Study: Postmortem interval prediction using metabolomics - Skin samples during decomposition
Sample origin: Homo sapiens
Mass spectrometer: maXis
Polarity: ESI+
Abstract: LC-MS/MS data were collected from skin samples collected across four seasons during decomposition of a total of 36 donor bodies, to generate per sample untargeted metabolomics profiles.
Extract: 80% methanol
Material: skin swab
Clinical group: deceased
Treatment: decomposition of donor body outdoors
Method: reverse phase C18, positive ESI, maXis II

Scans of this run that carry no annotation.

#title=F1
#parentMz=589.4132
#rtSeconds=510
mz;norm. int.
105.0738;31
107.0509;23
199.1503;25
211.1209;32
248.9892;18
249.1845;19
251.1555;31
255.2160;17
261.2093;23
263.1672;30
264.9061;26
277.2128;17
283.2639;27
311.2375;27
321.1161;23
331.1066;19
333.0953;20
333.1681;54
334.1683;19
337.1841;18
389.1582;34
397.3900;21
405.3280;26
409.3278;28
428.3522;19
430.3851;18
455.3558;17
473.3251;16
533.3843;17
568.5562;19
570.4637;23
571.4182;16
571.4661;19
587.3795;17
587.4492;27
589.4196;100

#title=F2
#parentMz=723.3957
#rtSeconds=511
mz;norm. int.
199.1685;3
224.0718;2
253.1318;2
265.1379;2
273.1862;2
293.0869;3
309.2178;3
319.1625;3
322.1300;3
337.1705;2
379.0452;2
391.0956;2
409.1163;3
437.2063;4
481.1085;5
481.1777;2
499.1111;5
499.1578;2
500.1537;2
521.2394;6
537.1882;5
555.0990;2
555.1979;5
611.0190;3
611.2298;3
611.2668;7
621.4241;2
667.3311;15
668.3193;6
707.6487;3
720.5079;2
720.5633;2
721.4398;3
721.4994;6
721.5789;2
723.3902;100

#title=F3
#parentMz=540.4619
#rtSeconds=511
mz;norm. int.
91.0500;9
93.0698;7
95.0896;7
98.0965;8
109.0675;6
110.1010;7
123.1085;6
151.1258;7
154.0762;6
156.1000;28
157.0510;9
173.1161;6
174.1051;7
175.1293;10
177.0884;7
185.1374;7
226.1174;7
251.2489;11
255.2296;11
255.2875;6
266.1783;6
281.2802;7
282.3049;6
283.2774;7
284.2690;6
297.2442;6
321.1972;7
413.3390;8
450.3214;6
504.4701;7
522.4229;6
523.3760;5
524.4414;6
537.5410;8
538.3466;6
540.4568;100

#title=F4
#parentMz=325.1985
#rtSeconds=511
mz;norm. int.
127.0973;23
202.0103;13
290.9243;16
305.0971;23
306.2827;19
323.1894;35
325.1971;100

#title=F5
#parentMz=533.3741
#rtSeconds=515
mz;norm. int.
147.0442;2
147.1133;2
163.0593;1
173.0771;1
193.1187;2
197.0504;1
199.1452;1
224.1720;2
240.0920;1
250.0738;2
252.1768;2
255.1740;2
277.1530;3
281.1823;1
317.1502;2
338.8993;1
343.2323;1
479.3630;1
490.3829;1
498.4551;1
517.3899;2
518.4662;1
526.6078;1
529.5594;1
530.3528;1
530.3865;1
531.4306;1
531.7661;1
533.3817;100

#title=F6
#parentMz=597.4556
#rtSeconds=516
mz;norm. int.
161.1319;17
163.1533;13
173.0901;16
179.1215;13
187.8878;12
192.1956;12
232.0941;14
252.2076;12
265.2829;11
269.2130;22
281.2143;15
313.2223;13
323.0931;12
325.1340;15
353.1880;11
405.3736;13
411.3475;16
413.2076;12
420.0833;15
423.2280;10
423.3620;100
424.2729;11
424.3570;38
425.3351;10
425.3856;19
442.3331;11
454.2966;12
551.2825;12
558.3878;14
577.4659;13
581.5251;10
593.2948;10
594.4058;12
594.4695;16
595.4481;42
595.5023;13

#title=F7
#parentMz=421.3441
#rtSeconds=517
mz;norm. int.
99.0833;44
151.1457;35
159.1168;100
161.0940;33
177.1492;90
187.1508;43
188.1511;33
189.1715;36
191.1485;49
191.1799;44
193.1582;30
199.1494;29
200.1486;38
205.1471;36
206.1129;37
207.1701;34
217.0832;47
217.1481;38
217.1845;33
218.1415;37
225.1520;33
231.1844;23
239.1662;22
243.1728;45
243.2193;28
244.1673;41
245.1995;41
257.1816;46
283.2177;38
293.2563;37
308.2246;35
328.2614;26
347.2814;40
360.3070;43
405.3940;49
419.3522;93

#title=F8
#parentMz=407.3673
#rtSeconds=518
mz;norm. int.
79.0570;49
95.0872;33
105.0679;65
109.0852;35
109.1011;46
121.1060;53
133.0923;35
135.1099;49
147.1214;31
149.1353;37
177.1517;39
177.1711;33
178.1610;44
181.0930;29
187.1492;43
189.1569;40
195.1119;29
203.1765;59
214.1664;40
215.1784;40
217.1740;30
217.1961;100
218.2039;32
220.1247;32
229.1760;53
233.2130;38
251.1275;43
255.2215;39
258.2178;34
281.1858;32
286.2504;41
324.3696;36
387.2911;57
387.4072;33
405.2195;27
405.3168;48

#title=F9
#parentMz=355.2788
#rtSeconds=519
mz;norm. int.
222.0515;17
227.1305;9
251.1188;9
284.1653;6
310.3109;11
351.6533;8
353.1756;11
355.2773;100

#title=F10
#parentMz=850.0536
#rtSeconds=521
mz;norm. int.
117.0975;10
155.0184;10
159.1285;12
207.1418;10
232.9262;9
243.1894;11
245.9346;24
268.1509;13
269.0021;10
283.2471;10
299.9316;12
313.1979;12
319.9413;10
353.2268;11
355.2740;9
383.0556;10
386.2680;10
391.3516;11
430.9198;9
435.2003;10
464.3034;12
518.2349;9
534.3821;14
542.3935;10
543.9432;11
577.2472;9
655.9702;13
675.9875;15
787.4988;9
795.2737;9
807.8888;20
808.0007;100
808.9636;15
809.0144;15
847.6058;15
847.6755;11

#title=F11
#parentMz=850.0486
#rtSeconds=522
mz;norm. int.
118.0802;14
125.0850;14
165.1223;10
205.1568;11
217.1181;13
230.9126;10
233.1697;12
236.9650;11
245.9447;11
248.9196;17
271.1404;14
297.9429;11
313.2272;12
336.2489;11
343.2124;11
361.2879;12
423.2142;10
431.9571;15
449.9558;13
467.3657;10
469.3742;11
525.4020;11
543.9089;10
563.9597;19
568.3569;13
581.3691;10
592.3647;14
675.9677;16
687.4978;10
790.5953;11
807.8536;15
807.9286;40
808.0003;100
847.5457;33
847.6539;13
850.0500;65

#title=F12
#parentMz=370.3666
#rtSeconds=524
mz;norm. int.
95.0859;32
97.0961;34
114.1046;16
125.1193;21
177.2189;9
225.2330;8
303.3070;23
336.3129;20
353.3221;15
353.3620;23
368.2905;15
370.3618;100

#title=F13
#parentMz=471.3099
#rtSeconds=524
mz;norm. int.
110.0653;61
137.1224;100
139.1471;49
141.1638;69
189.1743;69
208.2139;46
215.0981;70
225.1485;48
227.1870;65
427.3170;31
427.3681;42
431.3120;75
431.3840;38
437.3104;35
453.3218;76
453.4490;45
468.3508;37
469.3556;39
469.4561;70

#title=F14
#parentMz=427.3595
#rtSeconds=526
mz;norm. int.
83.0837;33
97.1000;93
107.0916;49
111.1148;63
121.1056;44
123.0884;44
125.0644;61
125.1408;36
139.1157;48
149.1363;43
161.1338;40
173.0987;39
187.1232;47
191.1382;40
205.1854;53
207.1853;53
207.2172;37
215.1410;39
217.1613;40
217.1887;39
235.2421;42
243.2104;36
245.2273;63
257.1916;65
257.2251;31
263.2076;31
271.2095;39
285.2605;42
297.2119;39
349.2354;37
368.3458;44
393.3527;32
403.3384;33
409.3555;100
411.3748;94
425.3953;48

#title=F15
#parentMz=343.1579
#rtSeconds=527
mz;norm. int.
163.0778;100
164.0782;18
187.1513;21
295.1762;11
341.2798;17
343.1591;18

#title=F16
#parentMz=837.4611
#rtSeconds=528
mz;norm. int.
115.0748;3
117.0834;5
133.0834;4
175.1361;4
203.1836;4
231.1580;3
276.2042;3
283.2227;4
283.2806;5
284.2656;3
337.1152;3
349.2186;3
365.1952;12
436.2072;4
484.3995;4
493.0883;3
539.1665;3
577.1786;4
579.2632;8
595.2102;4
613.2180;6
636.3450;6
651.2624;3
653.5889;5
669.2620;5
705.3550;3
707.3389;6
725.2946;4
726.3412;6
781.3999;11
835.3716;4
835.4391;19
835.5215;12
835.5776;6
835.6146;5
837.4597;100

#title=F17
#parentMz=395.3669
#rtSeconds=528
mz;norm. int.
83.0796;20
95.0610;25
97.0992;13
105.0758;12
107.0838;23
109.0979;17
111.1199;16
113.1016;15
121.1058;14
127.0061;16
139.1125;20
145.0827;19
145.1051;14
163.1439;20
169.0798;23
202.1666;24
211.1304;19
267.1909;17
276.2875;16
281.2009;11
295.2337;10
337.0793;23
337.1121;13
338.0884;10
339.3291;14
354.2315;11
359.2264;18
359.3676;16
361.7930;11
377.2081;18
377.2991;17
379.3434;16
393.1432;11
393.2274;9
393.3261;28
395.3684;100

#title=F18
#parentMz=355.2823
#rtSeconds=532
mz;norm. int.
149.0632;17
177.0872;13
189.0669;14
195.1390;19
222.0507;18
264.9903;5
271.1807;13
311.2544;24
353.2376;14
353.3207;20
355.2771;100

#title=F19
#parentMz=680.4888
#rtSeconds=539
mz;norm. int.
102.0566;18
133.0791;18
175.1236;18
208.1403;15
215.1815;13
233.1571;13
252.9036;13
267.1653;12
327.0706;22
338.0935;13
365.1414;100
366.1388;26
371.3172;12
384.1326;14
411.2809;18
427.2906;14
439.1992;63
440.1949;17
494.3397;12
495.2578;31
498.2352;15
551.2578;23
551.3134;23
552.3267;28
607.3510;39
608.3122;15
608.3858;48
663.3502;12
663.4528;49
664.3690;13
664.4304;32
664.4627;38
677.4637;27
677.5679;27
678.4532;20
678.5662;17

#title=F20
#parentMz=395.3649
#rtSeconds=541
mz;norm. int.
85.0962;6
95.0481;16
95.0832;12
97.1054;18
113.1292;19
147.1200;4
153.1682;18
159.1301;29
161.0987;20
163.1404;16
173.1453;19
174.1273;22
199.1544;16
205.1957;16
208.2210;14
213.1676;16
221.2293;12
223.2430;17
241.1907;12
253.1554;12
261.2621;6
268.1868;25
269.1769;10
275.9226;8
289.2941;12
295.1817;9
298.2440;13
300.2585;10
308.2360;11
313.2557;23
337.1685;9
379.2827;10
379.3705;18
393.2616;9
393.3431;39
395.3605;100

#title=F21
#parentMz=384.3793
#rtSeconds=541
mz;norm. int.
95.0810;71
103.0690;50
109.1039;62
111.0858;83
112.1184;86
221.1876;59
273.1534;46
331.1192;100
331.2885;64
365.2121;47
382.3631;73

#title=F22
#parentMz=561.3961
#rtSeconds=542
mz;norm. int.
91.0534;67
109.1070;67
115.0705;80
195.0978;84
209.1531;96
233.1690;50
237.0950;68
239.1667;87
255.1681;67
263.2497;91
265.1869;57
275.1045;66
277.0003;72
279.1392;45
279.2213;70
281.2988;57
311.3080;36
337.0661;46
399.3957;47
425.3773;96
518.9723;62
519.0555;49
526.3740;55
543.4433;25
544.4689;49
544.5100;36
545.4466;58
558.4595;72
559.1263;43
559.3450;51
559.4156;100
559.4723;16
559.5105;79

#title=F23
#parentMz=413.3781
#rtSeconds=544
mz;norm. int.
123.1159;13
133.1027;19
159.1193;16
165.1583;14
175.1408;17
177.1640;14
185.1376;9
188.1120;23
188.1508;10
199.1507;23
233.1771;9
245.0463;17
261.2455;7
271.1957;11
285.0976;17
327.2715;11
329.1171;19
348.9307;6
349.3470;21
356.3513;16
359.3238;20
395.2373;16
395.3107;7
395.3549;23
411.3058;12
411.3332;26
411.3701;14
413.3773;100

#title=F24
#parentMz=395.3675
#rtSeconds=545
mz;norm. int.
83.0867;44
85.0910;51
95.0857;56
99.1181;43
101.0247;49
105.0736;47
123.1188;61
125.1205;46
137.1304;50
139.1538;55
145.0887;68
145.1048;39
147.1003;59
153.1603;76
157.1022;50
159.1166;55
160.1000;43
162.0948;63
173.1327;100
186.1355;41
189.0994;56
227.1609;50
241.1891;76
247.2286;52
255.1996;63
275.2856;63
283.2411;87
287.2385;78
301.2987;43
311.2612;61
312.2860;49
337.0770;50
337.1048;46
349.1718;48
393.2591;40
393.3458;71

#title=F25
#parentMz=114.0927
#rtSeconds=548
mz;norm. int.
114.0916;100

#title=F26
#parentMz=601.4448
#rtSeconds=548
mz;norm. int.
121.0756;14
134.1061;13
153.0883;18
170.1105;15
171.1316;14
178.9911;12
179.0700;12
213.1371;12
230.1536;19
247.1259;20
255.1131;19
256.1924;14
258.1836;14
282.2717;16
297.2289;10
310.2773;12
317.1657;97
318.1617;20
319.1556;19
319.2072;33
319.2320;13
325.2040;14
365.1375;11
367.2506;13
411.2820;22
411.3578;100
412.3678;66
413.3711;43
425.3810;9
518.9800;16
527.4871;14
568.5062;17
585.5475;11
598.4586;13
599.5289;11
601.4389;97

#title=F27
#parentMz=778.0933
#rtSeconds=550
mz;norm. int.
117.0978;20
125.1235;23
182.1431;21
207.1380;22
227.1741;17
235.9724;33
243.9277;20
245.0147;21
246.2340;25
279.2267;18
295.1398;19
307.1950;37
327.1790;30
336.2286;22
353.2151;20
356.0306;19
378.2267;22
429.9487;24
468.3922;18
517.3652;20
519.3434;22
541.9368;16
581.9976;33
594.5011;24
693.8699;24
693.9209;47
693.9806;100
694.9932;48
736.0229;19
736.0667;19
737.0266;22
774.5833;20
775.5180;51
775.5793;30
776.5796;36
778.0835;78

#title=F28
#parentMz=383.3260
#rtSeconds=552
mz;norm. int.
99.0266;8
111.1046;13
151.1252;8
161.1063;9
162.1032;4
173.1037;12
176.1212;11
247.2359;12
260.2385;8
315.3848;8
326.7376;4
381.2739;6
381.3565;11
383.3276;100

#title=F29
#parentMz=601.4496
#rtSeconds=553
mz;norm. int.
127.1045;5
169.0750;6
175.1118;5
183.0914;4
189.1291;6
197.1376;5
283.2679;9
299.1623;4
315.1513;6
315.2183;5
317.0599;4
317.1712;89
318.1135;4
318.1703;13
319.1782;15
321.1890;6
321.2394;6
325.2712;4
344.3015;5
345.2057;5
347.2356;5
363.2382;4
365.0898;6
365.1595;4
411.3222;5
411.3536;16
411.3716;14
412.3550;13
412.4076;6
425.3687;4
587.5472;5
598.4921;5
599.4056;5
599.4443;13
599.4810;7
601.4470;100

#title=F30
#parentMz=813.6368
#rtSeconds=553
mz;norm. int.
165.1698;4
224.2125;4
233.1818;5
252.2666;6
264.2685;45
265.2312;4
265.2524;4
266.2806;4
275.2105;4
282.2771;8
283.2622;5
284.2491;5
314.2681;4
425.3531;4
443.3077;5
457.2566;4
530.3486;5
557.4243;8
596.2913;4
612.6133;7
630.5389;6
630.6060;8
646.4623;4
737.5284;4
792.6008;8
792.6538;7
792.7041;13
793.6599;10
794.6958;4
809.6052;6
809.6783;5
810.5576;4
810.6263;11
810.6981;8
811.6227;31
813.6400;100
